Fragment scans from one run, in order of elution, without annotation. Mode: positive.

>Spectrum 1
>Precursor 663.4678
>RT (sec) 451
[184.0744, 15],
[311.2994, 2],
[663.4653, 100]

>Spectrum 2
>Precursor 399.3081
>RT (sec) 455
[86.0961, 1],
[175.0175, 1],
[184.0739, 2],
[231.0825, 1],
[311.2963, 1],
[313.2061, 2],
[317.1854, 2],
[331.2219, 1],
[335.1938, 2],
[337.2069, 2],
[339.2203, 3],
[357.2267, 1],
[399.3084, 100]

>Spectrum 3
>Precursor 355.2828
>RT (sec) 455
[135.1181, 3],
[303.1893, 4],
[317.1796, 13],
[335.1886, 19],
[355.2835, 100]

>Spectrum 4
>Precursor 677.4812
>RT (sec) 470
[184.0734, 55],
[185.0797, 3],
[313.2050, 3],
[351.2323, 3],
[353.2678, 3],
[367.1312, 2],
[367.1974, 7],
[369.2263, 3],
[373.2077, 2],
[426.3272, 2],
[478.3300, 3],
[677.4799, 100]

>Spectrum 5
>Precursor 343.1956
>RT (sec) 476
[79.0546, 2],
[115.9785, 2],
[141.0252, 3],
[183.0341, 2],
[184.0384, 2],
[184.0725, 9],
[189.0455, 3],
[193.0526, 2],
[199.0671, 3],
[201.0423, 3],
[211.0622, 4],
[211.1004, 2],
[229.0743, 7],
[241.0693, 2],
[264.2738, 8],
[265.2798, 2],
[268.0933, 2],
[341.1764, 3],
[343.1947, 100]

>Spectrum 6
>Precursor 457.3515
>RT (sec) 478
[319.2004, 3],
[325.2096, 2],
[331.2178, 2],
[337.2072, 14],
[338.2122, 2],
[355.2242, 2],
[457.3518, 100]

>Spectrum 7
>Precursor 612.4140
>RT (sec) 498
[301.2105, 4],
[331.2206, 2],
[553.3643, 2],
[567.2729, 2],
[609.3552, 3],
[609.4015, 3],
[610.3575, 3],
[612.4161, 100]

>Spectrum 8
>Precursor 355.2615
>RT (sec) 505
[125.0015, 28],
[130.1597, 28],
[184.0735, 100],
[264.2690, 66],
[265.2698, 18],
[331.2142, 25]

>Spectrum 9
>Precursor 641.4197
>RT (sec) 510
[339.2212, 3],
[638.3837, 2],
[639.3907, 19],
[641.4287, 100]

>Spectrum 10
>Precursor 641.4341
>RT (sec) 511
[283.2609, 1],
[311.2942, 1],
[339.2178, 2],
[639.3953, 15],
[641.4323, 100]

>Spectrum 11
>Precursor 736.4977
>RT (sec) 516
[86.0984, 2],
[184.0737, 100],
[185.0777, 5],
[381.3022, 3],
[734.5697, 6],
[736.4972, 19]

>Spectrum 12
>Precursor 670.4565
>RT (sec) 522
[184.0737, 4],
[280.1899, 2],
[283.2656, 4],
[311.2641, 2],
[311.2948, 5],
[668.6190, 3],
[670.4582, 100]

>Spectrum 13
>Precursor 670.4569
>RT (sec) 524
[175.1342, 1],
[184.0739, 4],
[280.1936, 2],
[283.2641, 3],
[311.2935, 2],
[668.6152, 2],
[670.4563, 100]

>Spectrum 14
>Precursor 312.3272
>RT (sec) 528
[88.0760, 13],
[312.3278, 100]

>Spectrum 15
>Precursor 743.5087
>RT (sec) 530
[81.0701, 3],
[95.0862, 6],
[120.9667, 3],
[146.9826, 3],
[164.0094, 10],
[184.0742, 100],
[185.0775, 7],
[279.2678, 3],
[313.2717, 2],
[339.2909, 2],
[417.2475, 2],
[463.2227, 2],
[558.4912, 4],
[601.5184, 44],
[602.5245, 20],
[603.5316, 5],
[605.5425, 6],
[703.4637, 11],
[704.4695, 4],
[740.5455, 3],
[741.5532, 6],
[743.5054, 34]

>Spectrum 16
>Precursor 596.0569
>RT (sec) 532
[86.0975, 5],
[104.1075, 29],
[105.1135, 5],
[184.0741, 100],
[185.0773, 9],
[576.4446, 5],
[593.4005, 5],
[594.4484, 34],
[596.0577, 44]

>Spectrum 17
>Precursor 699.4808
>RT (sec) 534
[184.0740, 100],
[185.0752, 4],
[226.9534, 3],
[311.2955, 42],
[312.2994, 10],
[313.3008, 2],
[696.6550, 13],
[697.6543, 7],
[699.4809, 45]

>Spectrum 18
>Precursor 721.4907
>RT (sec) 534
[86.0982, 3],
[107.0852, 3],
[135.1178, 3],
[145.1003, 3],
[147.1210, 3],
[157.1032, 3],
[184.0743, 100],
[185.0772, 6],
[203.1805, 4],
[226.9501, 3],
[266.2894, 5],
[279.2677, 9],
[330.2792, 4],
[361.2739, 45],
[362.2797, 9],
[364.2613, 13],
[465.3454, 3],
[542.4868, 12],
[583.5065, 6],
[584.5095, 3],
[666.4863, 10],
[721.4925, 52]

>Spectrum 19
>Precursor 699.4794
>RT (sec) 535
[184.0743, 64],
[226.9493, 3],
[311.2960, 96],
[312.2997, 25],
[313.3054, 5],
[664.9465, 2],
[696.4905, 4],
[696.6523, 22],
[697.4711, 2],
[697.6505, 14],
[699.4787, 100]

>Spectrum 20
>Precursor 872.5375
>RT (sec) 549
[86.0962, 6],
[146.9824, 18],
[184.0735, 8],
[313.2754, 3],
[599.5048, 6],
[600.5142, 4],
[621.4889, 27],
[622.4893, 12],
[623.4952, 4],
[745.4778, 38],
[746.4822, 16],
[747.4906, 6],
[804.5542, 100],
[805.4344, 2],
[805.5557, 50],
[806.5591, 16],
[807.5586, 3],
[868.5860, 6],
[869.0876, 4],
[869.5535, 2],
[870.5289, 2]

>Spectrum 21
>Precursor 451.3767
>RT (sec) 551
[451.2475, 18],
[451.3772, 100]

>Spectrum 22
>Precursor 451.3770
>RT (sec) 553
[451.2470, 49],
[451.3779, 100]

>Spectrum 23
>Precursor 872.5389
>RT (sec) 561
[86.0975, 9],
[146.9822, 21],
[164.9927, 3],
[184.0745, 8],
[313.2738, 4],
[599.5001, 8],
[621.4855, 30],
[622.4953, 15],
[623.4908, 6],
[687.4963, 2],
[745.4795, 40],
[746.4791, 22],
[747.4870, 5],
[804.5539, 100],
[805.5547, 67],
[806.5512, 14],
[807.5495, 3],
[870.5467, 5],
[872.5350, 4]

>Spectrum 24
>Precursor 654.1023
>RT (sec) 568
[226.9519, 8],
[283.2674, 8],
[311.2892, 8],
[597.3799, 7],
[651.4647, 7],
[654.1001, 100]

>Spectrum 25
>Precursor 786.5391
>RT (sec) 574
[125.0004, 3],
[146.9822, 5],
[164.0082, 2],
[184.0739, 100],
[185.0768, 8],
[649.5168, 5],
[783.5700, 9],
[784.5802, 5],
[786.5403, 22]

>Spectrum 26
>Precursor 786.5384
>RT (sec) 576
[86.0977, 2],
[146.9823, 4],
[164.0093, 4],
[184.0740, 100],
[185.0773, 10],
[649.5167, 4],
[783.5684, 5],
[784.5858, 5],
[786.5419, 19]

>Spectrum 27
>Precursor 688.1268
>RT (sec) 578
[184.0739, 100],
[250.2538, 8],
[685.4380, 10],
[688.1273, 68]

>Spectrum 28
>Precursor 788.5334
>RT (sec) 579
[120.9671, 4],
[146.9814, 4],
[164.0085, 8],
[184.0742, 100],
[185.0764, 8],
[186.0784, 3],
[263.2371, 2],
[603.5378, 3],
[605.5543, 5],
[627.5327, 3],
[647.5045, 31],
[648.5089, 14],
[649.5141, 14],
[650.5189, 5],
[651.5334, 2],
[729.4850, 4],
[747.4970, 6],
[748.4998, 2],
[785.5172, 2],
[785.5878, 7],
[786.5430, 27]

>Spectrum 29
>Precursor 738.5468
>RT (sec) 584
[69.0706, 2],
[120.9677, 4],
[129.0560, 2],
[135.1193, 2],
[146.9834, 4],
[164.0085, 10],
[184.0751, 30],
[185.0789, 5],
[186.0815, 2],
[311.2610, 8],
[312.2624, 2],
[577.5241, 7],
[597.4908, 22],
[598.4888, 9],
[599.5039, 10],
[600.4898, 3],
[697.4786, 5],
[698.4832, 2],
[735.5091, 3],
[735.5660, 4],
[736.8196, 24],
[738.5500, 100]

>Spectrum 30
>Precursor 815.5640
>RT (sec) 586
[146.9822, 6],
[164.0093, 5],
[164.9919, 2],
[184.0741, 100],
[185.0760, 6],
[208.0004, 9],
[597.4866, 2],
[631.5093, 3],
[673.5253, 3],
[721.4800, 2],
[755.5012, 6],
[756.5074, 4],
[771.4964, 2],
[780.5483, 2],
[812.5248, 20],
[813.5236, 13],
[813.6873, 2],
[815.5629, 90]

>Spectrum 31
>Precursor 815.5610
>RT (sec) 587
[125.0001, 4],
[146.9809, 6],
[184.0743, 100],
[185.0767, 6],
[207.9984, 9],
[631.5084, 2],
[675.5255, 3],
[755.4967, 7],
[756.4953, 2],
[780.5507, 4],
[812.5194, 16],
[813.5223, 8],
[813.6848, 3],
[815.5624, 95]

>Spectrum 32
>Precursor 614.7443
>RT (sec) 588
[255.2302, 10],
[283.2642, 11],
[611.4238, 8],
[614.7490, 100]

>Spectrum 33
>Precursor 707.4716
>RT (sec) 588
[146.9805, 4],
[184.0744, 100],
[185.0756, 8],
[226.9544, 3],
[311.2955, 11],
[528.4752, 13],
[652.4633, 7],
[653.4844, 3],
[704.7833, 4],
[704.9410, 10],
[705.4327, 3],
[707.4713, 35]

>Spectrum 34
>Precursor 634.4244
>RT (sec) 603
[90.9759, 6],
[158.9652, 29],
[226.9528, 86],
[227.9520, 5],
[362.9282, 10],
[631.4321, 7],
[631.6470, 6],
[631.9310, 5],
[634.4293, 100]

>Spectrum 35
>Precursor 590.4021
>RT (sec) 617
[142.9381, 14],
[158.9656, 4],
[252.8741, 3],
[522.3257, 3],
[587.5516, 100],
[588.5530, 52],
[590.4037, 77]

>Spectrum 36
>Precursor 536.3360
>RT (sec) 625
[129.9867, 11],
[158.9642, 5],
[169.9837, 5],
[197.9759, 6],
[226.9487, 5],
[262.2527, 13],
[263.2581, 7],
[280.2660, 4],
[282.2791, 4],
[536.3367, 100]

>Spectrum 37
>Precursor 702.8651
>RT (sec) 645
[90.9768, 12],
[129.9893, 6],
[158.9653, 29],
[184.0721, 8],
[226.9517, 100],
[227.9557, 7],
[265.9636, 7],
[294.9399, 7],
[362.9280, 23],
[430.9088, 4],
[498.8990, 3],
[677.4588, 3],
[700.7051, 4],
[700.9806, 5]

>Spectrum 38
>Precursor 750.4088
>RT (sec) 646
[226.9510, 2],
[361.2716, 3],
[693.3481, 3],
[709.3807, 100],
[710.3849, 50],
[711.3806, 57],
[712.3834, 16],
[713.3896, 5]

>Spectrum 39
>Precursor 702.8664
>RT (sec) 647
[90.9788, 6],
[129.9883, 4],
[158.9648, 23],
[184.0741, 9],
[226.9522, 100],
[227.9558, 4],
[294.9407, 7],
[313.3058, 3],
[362.9275, 10],
[430.9133, 10],
[645.3696, 18],
[646.3695, 10],
[678.1365, 4],
[700.4756, 4]

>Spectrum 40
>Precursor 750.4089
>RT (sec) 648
[226.9521, 2],
[385.2769, 2],
[709.3814, 100],
[710.3849, 42],
[711.3812, 47],
[712.3812, 13],
[713.3911, 2]

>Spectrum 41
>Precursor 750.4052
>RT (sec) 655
[119.0866, 2],
[266.2846, 2],
[279.2693, 4],
[361.2747, 3],
[364.2630, 4],
[385.2744, 23],
[386.2760, 7],
[607.5088, 3],
[709.3821, 100],
[710.3860, 45],
[711.3797, 45],
[712.3855, 16]

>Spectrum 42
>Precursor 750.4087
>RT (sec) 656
[133.1010, 2],
[226.9510, 3],
[266.2869, 3],
[279.2682, 4],
[361.2734, 3],
[364.2609, 5],
[385.2747, 23],
[386.2802, 7],
[607.5104, 2],
[694.3495, 2],
[709.2850, 3],
[709.3802, 100],
[710.3857, 44],
[711.3795, 53],
[712.3815, 18],
[713.3879, 2]

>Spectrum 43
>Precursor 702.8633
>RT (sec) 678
[90.9768, 9],
[129.9864, 4],
[158.9646, 23],
[159.9679, 2],
[184.0719, 5],
[226.9521, 100],
[227.9574, 3],
[265.9618, 7],
[294.9351, 3],
[362.9263, 13],
[430.9146, 5],
[495.2641, 3],
[551.3286, 3],
[607.3920, 3],
[663.4526, 5]

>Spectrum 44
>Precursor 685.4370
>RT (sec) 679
[685.4365, 100]

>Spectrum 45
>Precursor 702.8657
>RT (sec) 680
[90.9770, 6],
[158.9646, 23],
[184.0712, 6],
[226.9516, 100],
[227.9578, 8],
[294.9429, 5],
[362.9261, 19],
[495.2694, 6],
[551.3267, 4],
[607.3974, 10],
[663.4577, 5]

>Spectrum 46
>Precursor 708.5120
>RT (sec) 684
[129.9858, 9],
[158.9646, 8],
[184.0742, 7],
[226.9523, 15],
[265.9621, 16],
[311.2958, 10],
[312.1822, 8],
[439.2057, 17],
[495.2682, 89],
[496.2707, 26],
[551.3287, 100],
[552.3318, 33],
[607.3928, 93],
[608.3938, 37],
[663.4582, 86],
[664.4560, 50],
[665.4581, 6],
[687.1390, 5]

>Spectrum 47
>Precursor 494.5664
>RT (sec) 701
[90.9764, 21],
[158.9643, 48],
[226.9528, 34],
[492.5524, 20],
[494.5659, 100]

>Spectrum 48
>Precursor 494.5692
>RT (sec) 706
[90.9768, 19],
[158.9644, 48],
[226.9533, 37],
[492.5553, 16],
[494.5679, 100]

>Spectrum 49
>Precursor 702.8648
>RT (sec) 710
[90.9767, 7],
[129.9877, 3],
[158.9638, 25],
[226.9519, 100],
[227.9537, 4],
[228.9560, 2],
[265.9621, 7],
[294.9420, 5],
[362.9263, 13],
[430.9159, 4]

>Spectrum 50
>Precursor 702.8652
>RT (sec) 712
[90.9761, 10],
[129.9872, 4],
[158.9646, 28],
[184.0724, 2],
[226.9524, 100],
[227.9558, 4],
[265.9633, 4],
[294.9399, 5],
[362.9294, 14],
[430.9128, 5]

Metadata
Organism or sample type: Mus musculus
Mass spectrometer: impact
Preparation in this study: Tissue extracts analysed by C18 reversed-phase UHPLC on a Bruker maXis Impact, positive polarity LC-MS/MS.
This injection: material: vagina; method: C18 RP-UHPLC positive maXis Impact
